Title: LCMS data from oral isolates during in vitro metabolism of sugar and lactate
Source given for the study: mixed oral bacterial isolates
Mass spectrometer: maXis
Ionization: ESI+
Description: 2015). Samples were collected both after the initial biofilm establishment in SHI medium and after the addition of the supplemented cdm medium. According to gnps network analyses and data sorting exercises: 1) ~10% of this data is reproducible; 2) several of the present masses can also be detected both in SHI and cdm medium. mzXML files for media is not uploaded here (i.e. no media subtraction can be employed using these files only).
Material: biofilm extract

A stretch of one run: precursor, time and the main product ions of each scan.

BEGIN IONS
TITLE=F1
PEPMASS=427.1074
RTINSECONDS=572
105.0354 14
116.0725 13
160.9849 16
163.0741 40
179.0059 18
180.0947 16
197.0154 30
237.0418 12
249.9603 12
253.1040 13
260.9914 18
284.0565 13
326.9806 17
364.6837 13
365.1324 47
367.2895 15
424.2643 12
427.1040 100
END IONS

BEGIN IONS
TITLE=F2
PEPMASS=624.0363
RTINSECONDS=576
475.9931 7
477.9894 4
540.0036 12
558.0150 5
622.0292 100
END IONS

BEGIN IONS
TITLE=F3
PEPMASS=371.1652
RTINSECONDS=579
151.9410 12
176.9967 10
208.9594 11
212.2049 11
217.0248 10
228.2037 11
243.9370 11
265.2203 12
301.2841 11
311.9633 11
327.2075 12
329.0677 11
335.2910 14
336.2949 16
347.9972 11
352.3203 13
369.2942 12
371.1613 100
END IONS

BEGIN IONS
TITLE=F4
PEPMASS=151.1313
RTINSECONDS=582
120.0815 22
134.0966 52
135.1041 100
136.1070 18
148.1085 5
151.1308 23
END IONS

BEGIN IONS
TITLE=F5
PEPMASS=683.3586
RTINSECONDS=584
341.2079 100
342.2114 26
343.2095 5
359.1829 4
365.1360 62
366.1396 26
589.8274 4
592.0190 4
622.0350 6
END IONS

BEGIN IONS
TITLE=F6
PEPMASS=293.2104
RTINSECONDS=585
138.9287 10
143.0404 7
161.0676 11
209.0890 9
218.1552 7
222.0941 20
224.0977 9
226.0055 8
250.1085 8
253.9377 9
261.1075 14
270.0881 12
275.2476 8
277.1494 9
291.1342 7
291.1885 16
291.2313 26
293.2076 100
END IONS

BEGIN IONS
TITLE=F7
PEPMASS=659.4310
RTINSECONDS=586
192.9024 12
215.0884 12
327.3806 12
328.2273 12
341.2091 100
342.2058 25
344.2230 13
348.9894 15
349.9716 13
447.2198 13
495.2141 15
539.0404 13
553.9371 12
558.8004 12
562.1550 13
562.7922 13
563.0189 12
616.1749 23
END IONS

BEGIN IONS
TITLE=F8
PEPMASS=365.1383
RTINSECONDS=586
140.9180 4
162.9116 4
176.1109 4
194.0872 4
196.9730 4
208.0542 4
235.1252 4
243.0941 4
294.9668 3
304.9624 3
323.2024 4
324.8539 4
325.2177 8
327.2303 9
344.2503 3
348.2758 4
352.3247 4
365.1350 100
END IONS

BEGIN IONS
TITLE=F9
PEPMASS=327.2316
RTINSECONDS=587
105.0702 7
117.0545 5
157.0791 6
159.0056 5
164.9501 9
179.9426 5
238.0793 7
241.1816 6
264.9807 6
277.9583 5
280.9392 5
282.9810 6
286.2614 6
287.2319 6
295.1241 6
307.2012 5
325.2143 41
327.2292 100
END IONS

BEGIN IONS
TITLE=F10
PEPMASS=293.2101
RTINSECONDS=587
163.0183 12
165.1316 15
187.1385 12
205.0196 12
208.8789 9
214.9162 14
221.0838 12
232.8967 15
250.9337 8
255.2110 9
258.0005 18
261.1138 10
262.8533 12
263.1986 12
273.1154 16
287.1476 11
291.2366 10
293.2098 100
END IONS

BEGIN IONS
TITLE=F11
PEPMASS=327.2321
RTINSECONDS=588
173.0815 3
173.1339 4
181.0281 4
182.9182 3
190.9447 4
217.8995 4
237.1650 3
247.1210 4
251.1954 3
253.9883 3
261.9312 4
267.1621 3
267.2662 3
286.3074 4
289.1272 3
309.1902 4
325.2111 16
327.2289 100
END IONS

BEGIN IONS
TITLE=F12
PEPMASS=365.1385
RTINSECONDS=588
111.0465 6
145.1090 8
163.1097 6
189.0957 7
243.1011 7
245.0698 8
270.8867 8
295.0146 6
304.2677 6
322.1834 8
323.2310 6
327.2282 30
328.9559 6
340.1967 6
341.2408 7
347.1810 6
349.2607 6
365.1336 100
END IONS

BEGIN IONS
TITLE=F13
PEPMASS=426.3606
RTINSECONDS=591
151.1179 17
153.1283 12
219.1056 13
220.0807 10
229.1849 10
248.9420 12
258.1859 11
264.2652 11
282.9207 13
309.2728 10
309.9350 11
331.2013 11
337.2015 12
355.2257 10
371.8448 10
384.3361 12
395.0969 14
426.3557 100
END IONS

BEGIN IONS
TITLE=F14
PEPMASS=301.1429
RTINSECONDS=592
107.0892 9
117.0674 9
146.9513 11
149.0431 8
158.1034 11
159.0784 8
159.1210 11
161.0928 8
204.1059 9
219.1705 8
245.0835 8
245.1914 9
250.8139 9
256.0192 8
261.1749 10
267.2077 11
277.0764 9
301.1414 100
END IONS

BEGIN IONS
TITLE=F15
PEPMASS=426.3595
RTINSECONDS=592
107.0872 8
144.1039 8
168.1451 10
256.1752 10
258.2851 7
281.9308 8
286.9723 9
307.9167 7
324.0043 7
336.9231 7
365.1476 8
367.2864 8
372.1789 9
375.6655 9
400.2484 8
401.1546 8
407.2063 7
426.3572 100
END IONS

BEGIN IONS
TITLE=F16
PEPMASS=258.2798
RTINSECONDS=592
100.9878 11
110.9752 12
135.0481 17
140.9180 14
154.8942 11
156.0705 13
157.1040 14
159.1210 14
178.9988 8
181.0362 14
187.0188 13
200.9113 11
229.1156 9
232.9301 11
234.0218 12
235.1496 12
256.3011 12
258.2779 100
END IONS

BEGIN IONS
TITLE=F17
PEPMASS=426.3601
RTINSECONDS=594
107.0851 14
144.1003 14
162.9497 11
180.9827 12
216.0702 14
294.1642 15
301.0823 12
309.3047 16
313.9421 16
353.9478 12
365.1462 13
377.9216 12
383.1588 20
403.1587 11
408.2068 13
409.2570 12
424.3384 12
426.3562 100
END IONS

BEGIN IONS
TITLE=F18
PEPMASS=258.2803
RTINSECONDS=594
112.0028 8
140.9699 10
143.9964 12
156.8871 7
160.1167 8
178.9935 7
185.9209 8
187.1658 7
199.9871 7
201.0975 7
212.9194 8
214.9165 7
222.0644 7
234.8659 8
239.1348 8
256.0414 9
256.2995 9
258.2785 100
END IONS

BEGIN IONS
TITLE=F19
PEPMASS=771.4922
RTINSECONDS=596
107.9643 10
184.0747 12
245.1104 9
271.9490 10
400.9693 10
475.0033 11
496.8495 9
515.1046 15
545.0777 12
607.8560 10
667.3188 15
681.0123 10
683.8145 12
685.3975 11
690.7432 12
726.8279 10
743.9630 10
771.4840 100
END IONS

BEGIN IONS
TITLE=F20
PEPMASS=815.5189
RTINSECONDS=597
116.9189 15
134.9979 22
184.0735 100
185.0698 17
358.8660 18
452.8983 15
506.4150 15
535.4745 15
597.8292 18
718.6207 17
722.9807 20
726.3398 16
727.9874 20
744.0010 15
756.0573 17
772.7236 19
812.6776 15
813.6978 27
END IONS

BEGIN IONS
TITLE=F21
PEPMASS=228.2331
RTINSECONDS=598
101.9484 14
118.9548 9
141.9570 12
145.9288 16
156.1172 7
157.9733 13
163.9419 9
177.1610 8
181.9478 9
184.1719 9
184.2016 8
186.9595 21
187.9589 10
202.9730 13
209.0313 10
225.1027 11
226.2148 18
228.2328 100
END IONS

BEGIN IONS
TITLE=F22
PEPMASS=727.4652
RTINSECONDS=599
166.0484 6
200.1053 5
238.9306 5
306.9291 5
329.1725 6
337.1860 6
406.2910 5
408.2272 5
418.9888 6
424.3178 5
480.8768 5
538.0332 6
542.8402 6
625.7328 6
644.0256 5
723.9707 6
725.4226 5
727.4548 100
END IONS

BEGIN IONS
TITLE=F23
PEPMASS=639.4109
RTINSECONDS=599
231.9833 11
287.1476 9
298.8865 12
301.1340 9
321.9120 12
323.1987 10
324.1941 12
327.2307 19
333.2617 11
341.2473 10
415.1156 14
465.5215 11
467.0815 11
511.4928 10
554.2966 10
565.2355 9
630.6861 10
639.4053 100
END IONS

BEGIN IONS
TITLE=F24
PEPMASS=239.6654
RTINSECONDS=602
123.0586 10
129.0574 17
132.0800 9
143.0708 18
151.0852 10
154.1094 11
165.1029 15
167.0707 11
174.0803 11
181.0842 16
182.0848 19
196.1030 11
204.1185 31
211.1262 10
218.1332 53
224.1333 9
225.1437 100
226.1525 10
END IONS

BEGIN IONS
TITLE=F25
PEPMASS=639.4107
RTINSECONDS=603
134.9995 3
137.0979 4
156.0729 3
188.0598 3
216.1023 4
255.9490 3
303.1369 4
326.2147 3
327.2281 17
328.2274 7
333.2289 4
403.1800 3
474.2530 3
523.2623 3
567.3191 4
573.4172 3
595.1119 4
639.4052 100
END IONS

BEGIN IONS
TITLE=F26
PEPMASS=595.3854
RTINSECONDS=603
200.1024 6
222.9430 5
239.2352 4
243.1233 5
262.0955 6
267.9597 4
315.1774 5
316.3412 4
327.2304 16
328.2338 8
341.2400 4
419.9426 5
422.8064 5
509.2766 4
528.5290 5
548.8242 5
570.3047 4
595.3793 100
END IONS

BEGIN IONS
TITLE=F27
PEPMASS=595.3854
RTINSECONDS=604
159.0482 6
243.1136 7
284.9529 7
292.2352 6
295.1479 6
297.2407 5
313.2160 6
321.2410 6
327.2291 13
375.1861 6
424.8221 6
430.1673 6
462.9101 6
506.4864 7
509.2780 9
515.1721 6
552.2143 6
595.3793 100
END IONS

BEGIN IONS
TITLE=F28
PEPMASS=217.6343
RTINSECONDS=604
151.1497 72
165.0727 49
166.0971 100
168.0779 68
188.0926 35
END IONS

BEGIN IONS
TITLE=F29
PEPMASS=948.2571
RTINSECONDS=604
107.9683 11
134.9995 6
243.9339 5
325.2106 26
327.2284 100
328.2328 20
329.2341 8
330.2423 5
332.2306 5
597.4153 5
624.7674 6
644.0055 14
645.0209 5
678.2415 5
795.8412 6
816.5112 5
852.9695 6
883.1838 6
END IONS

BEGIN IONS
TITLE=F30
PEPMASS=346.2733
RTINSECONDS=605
120.0796 12
164.0770 18
175.0744 12
180.0921 16
197.9126 13
210.1406 12
228.9800 12
238.8936 13
274.9049 13
287.1610 12
295.3565 11
298.9518 12
307.8677 11
323.0198 12
326.0134 12
327.2327 12
343.2244 12
346.2686 100
END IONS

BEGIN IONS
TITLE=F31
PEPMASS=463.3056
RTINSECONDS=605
111.0401 13
127.0364 10
157.1015 13
181.9692 17
214.1203 10
275.9511 14
299.1962 12
324.8932 13
327.0060 10
337.7600 10
377.8363 12
404.8841 12
419.0621 11
422.2991 13
430.0311 12
430.1632 10
433.1775 12
463.3019 100
END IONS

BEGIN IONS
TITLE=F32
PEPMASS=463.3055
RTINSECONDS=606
171.0687 8
179.9720 8
186.0891 17
218.0787 11
230.9267 10
251.1226 8
344.1765 8
352.7881 9
359.3110 10
367.1815 10
369.0334 10
377.2023 10
410.1432 11
411.9024 10
421.2243 10
460.2807 9
461.3102 9
463.3037 100
END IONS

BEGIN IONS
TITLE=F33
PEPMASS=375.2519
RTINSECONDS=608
159.9683 12
185.9426 12
190.8678 11
242.9001 12
258.9573 11
296.2056 10
303.1684 12
314.2245 18
319.1473 10
329.9242 15
349.2832 11
352.6873 16
354.1914 10
362.2142 15
373.1703 10
373.2510 10
373.3663 12
375.2502 100
END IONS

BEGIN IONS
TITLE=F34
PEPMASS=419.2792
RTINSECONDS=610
145.0995 5
203.0695 4
212.0636 4
275.2376 4
282.9074 4
283.2590 6
286.9993 4
293.1389 8
297.9756 4
333.1601 4
353.2069 3
375.8546 4
376.1942 4
380.1728 4
393.1926 4
394.2865 3
416.3715 4
419.2765 100
END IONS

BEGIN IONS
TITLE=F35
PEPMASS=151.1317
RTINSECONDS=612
120.0802 8
134.0957 26
135.1036 100
136.1078 6
151.1306 30
END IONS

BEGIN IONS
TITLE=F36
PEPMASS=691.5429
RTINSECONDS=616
124.9964 18
184.0705 100
216.9165 16
239.0938 16
270.9654 16
341.8949 17
360.3568 16
395.9401 14
486.1854 14
550.5137 16
553.1364 18
554.9165 14
573.2938 14
590.7411 15
615.6483 17
622.0497 20
637.3665 18
691.5353 89
END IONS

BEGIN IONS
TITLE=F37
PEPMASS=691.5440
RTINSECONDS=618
124.9967 10
184.0725 100
327.2183 12
357.2578 13
375.7618 9
385.1011 11
386.2463 11
401.0728 9
455.7020 9
540.1357 9
550.5134 10
588.8317 9
622.0593 12
631.6111 10
647.7786 11
654.1816 11
689.1016 10
691.5353 38
END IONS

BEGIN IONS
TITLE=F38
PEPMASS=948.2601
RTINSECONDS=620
235.1434 8
323.1987 6
325.2051 15
326.2136 6
327.2294 100
328.2317 24
329.2398 14
345.2444 6
383.9888 6
429.0164 6
498.8786 6
517.0575 6
532.3976 6
610.7197 5
644.0064 15
662.0542 6
669.6650 5
902.7675 5
END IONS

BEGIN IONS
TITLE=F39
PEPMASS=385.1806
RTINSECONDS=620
130.0486 10
184.1151 13
258.8802 10
297.1240 12
299.8951 13
309.8718 10
327.2283 46
328.2281 18
337.3578 13
338.9021 11
342.2112 10
344.7119 10
349.2866 10
356.9944 10
360.0392 11
365.2427 12
374.7593 13
385.1787 100
END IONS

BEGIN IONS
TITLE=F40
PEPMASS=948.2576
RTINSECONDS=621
318.0919 6
325.2152 10
326.2184 15
327.2282 100
328.2303 40
328.3208 6
331.2301 5
343.2244 7
498.9053 6
570.8514 6
585.8412 5
644.0147 16
645.0123 10
764.0508 6
779.3871 5
827.1171 6
901.9843 5
941.8215 6
END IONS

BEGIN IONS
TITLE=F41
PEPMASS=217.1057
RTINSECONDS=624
97.9884 10
98.9838 8
107.0481 8
128.9865 10
132.9999 11
135.0042 10
138.0201 4
140.9818 10
142.9404 7
158.0134 9
187.1031 15
188.0108 12
190.1317 10
194.9727 8
217.1030 100
END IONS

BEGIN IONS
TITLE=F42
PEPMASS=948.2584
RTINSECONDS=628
323.2043 10
325.2091 9
326.2223 7
327.2288 100
328.2328 31
328.2665 4
329.2318 9
337.2849 4
644.0045 6
645.0329 5
733.4049 5
761.8087 4
END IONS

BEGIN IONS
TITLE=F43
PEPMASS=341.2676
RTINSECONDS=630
98.9898 9
135.0065 10
142.9499 9
163.0762 10
184.9480 12
215.1964 12
259.8612 10
294.9635 10
301.2033 11
302.1400 9
304.9590 11
310.9380 8
317.1132 11
319.2041 10
327.0169 9
339.1002 11
339.1882 16
341.2674 100
END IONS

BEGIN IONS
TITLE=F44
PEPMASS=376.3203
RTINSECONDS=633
132.9356 5
182.0825 4
190.9887 4
201.0467 4
274.8943 4
284.9093 4
294.9156 5
298.7180 4
308.9513 4
315.2270 4
319.1826 4
328.9595 4
330.0939 6
337.2117 4
348.8665 4
355.2370 5
373.2162 5
376.3178 100
END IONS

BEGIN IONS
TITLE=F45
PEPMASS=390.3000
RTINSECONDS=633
136.9303 8
153.0322 12
167.0424 12
209.0745 9
214.0621 9
250.8896 9
258.0132 12
270.1044 10
310.9765 8
315.2340 12
327.9388 10
329.1906 9
334.9460 11
335.1646 12
358.0097 10
369.0180 10
388.2202 10
390.2973 100
END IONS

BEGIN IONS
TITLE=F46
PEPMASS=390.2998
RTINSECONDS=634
135.0067 9
149.0480 9
204.9740 8
290.1705 9
297.9961 9
326.9377 9
329.2476 7
331.2194 9
332.1761 11
346.9215 8
348.2052 8
349.0078 21
357.0172 8
357.6602 8
371.9600 8
372.2556 8
380.7705 8
390.2983 100
END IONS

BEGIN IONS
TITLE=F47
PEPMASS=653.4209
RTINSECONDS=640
184.0836 8
184.1099 10
245.1540 8
318.8842 7
326.2149 11
327.2312 100
328.2318 36
348.2843 13
349.1791 29
349.2858 14
350.1801 13
395.8173 8
424.2606 8
501.5853 7
540.5199 8
540.8763 9
602.4170 7
651.4402 8
END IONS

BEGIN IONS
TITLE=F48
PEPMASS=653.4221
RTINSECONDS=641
135.0018 13
256.8701 11
260.9080 12
310.1768 16
325.2124 11
327.2275 100
328.2301 84
344.6825 14
347.2515 17
349.1767 39
350.1740 12
441.2465 13
579.2272 14
607.2820 12
607.3262 14
614.9422 12
634.4655 11
651.4526 12
END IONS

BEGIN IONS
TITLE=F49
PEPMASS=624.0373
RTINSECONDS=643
455.9870 6
477.9887 5
540.0042 17
558.0162 5
622.0287 100
624.0303 6
END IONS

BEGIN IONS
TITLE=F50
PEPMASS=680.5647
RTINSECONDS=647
327.2301 8
329.2465 18
330.2451 10
355.2180 5
374.3114 9
376.3175 100
377.3193 13
378.3261 8
393.7489 9
END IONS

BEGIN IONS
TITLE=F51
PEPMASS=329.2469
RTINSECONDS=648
138.9803 7
147.0816 6
161.1256 7
173.1103 5
175.9498 5
177.1266 6
271.2471 7
272.1131 7
275.0197 7
280.9359 6
286.3061 16
294.9463 8
299.1172 8
309.1787 7
318.0885 7
326.2184 6
327.2297 44
329.2451 100
END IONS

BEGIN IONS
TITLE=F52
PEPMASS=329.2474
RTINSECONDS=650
147.1154 5
193.0544 5
236.9537 7
251.1766 5
255.9237 6
265.9016 5
268.8564 4
270.2353 8
283.9595 6
286.3120 18
287.3130 9
307.9133 6
309.2991 7
317.1096 4
321.1877 6
325.1051 4
327.2285 38
329.2437 100
END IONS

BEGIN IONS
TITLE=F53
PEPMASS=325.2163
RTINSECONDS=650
97.9864 22
101.9521 23
137.1423 27
225.9067 21
248.9359 31
256.9244 24
264.2038 31
268.2792 28
277.0963 22
281.1161 22
283.1150 22
285.2790 35
286.3075 61
303.2827 25
310.3171 30
319.0157 26
323.1609 29
325.2118 100
END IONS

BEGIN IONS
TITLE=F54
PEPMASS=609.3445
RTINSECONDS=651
149.0966 14
170.9776 21
214.1175 12
219.2088 13
254.0835 12
289.1713 14
328.2332 12
328.2741 11
374.2666 13
403.0403 12
508.4997 12
524.5197 12
544.9569 14
576.7392 12
577.3368 11
587.4322 13
607.3458 12
609.3393 100
END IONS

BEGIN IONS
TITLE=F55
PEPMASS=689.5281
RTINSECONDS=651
135.0065 9
184.0734 100
228.9169 10
282.9878 10
306.2535 11
331.2376 11
337.1021 14
337.1313 16
340.1931 10
517.8726 12
574.2566 10
593.3995 13
615.8951 12
622.0347 13
624.6732 9
686.3879 9
686.5339 9
689.5221 32
END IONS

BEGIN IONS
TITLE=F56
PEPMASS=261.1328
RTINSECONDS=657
144.9079 12
172.1064 12
179.9027 9
181.0631 6
192.9992 7
194.9394 14
204.8830 7
209.9793 5
218.9232 10
244.8520 9
249.0710 6
258.9734 15
259.2008 15
259.2809 11
261.1323 100
END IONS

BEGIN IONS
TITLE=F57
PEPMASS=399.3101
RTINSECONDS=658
184.0729 24
208.9221 15
212.9398 13
216.9136 11
224.9774 14
239.8638 12
277.9584 12
283.1921 12
308.8220 12
311.2904 13
337.9798 12
347.0884 13
357.9919 17
369.7449 11
377.9991 16
378.2080 13
378.9903 15
399.3067 100
END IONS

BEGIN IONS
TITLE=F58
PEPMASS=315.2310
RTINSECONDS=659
116.9275 7
118.9961 7
135.1129 9
137.1307 7
146.8886 9
149.0626 10
174.0911 12
176.9624 8
197.9463 10
229.0705 7
237.9227 11
256.1211 7
258.1060 9
283.1351 12
287.2020 7
313.2152 10
313.3677 8
315.2286 100
END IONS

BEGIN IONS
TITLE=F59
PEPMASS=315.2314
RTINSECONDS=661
117.0739 9
199.0651 10
201.0863 10
201.1060 10
211.1401 8
214.9191 8
229.0765 9
239.1430 10
246.1147 11
258.9540 7
270.3008 10
275.8945 9
285.1245 11
295.2028 7
296.2843 9
312.2624 8
313.2092 9
315.2272 100
END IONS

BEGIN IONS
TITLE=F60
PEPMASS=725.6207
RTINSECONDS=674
374.3015 100
375.3039 22
376.3104 9
542.4559 11
END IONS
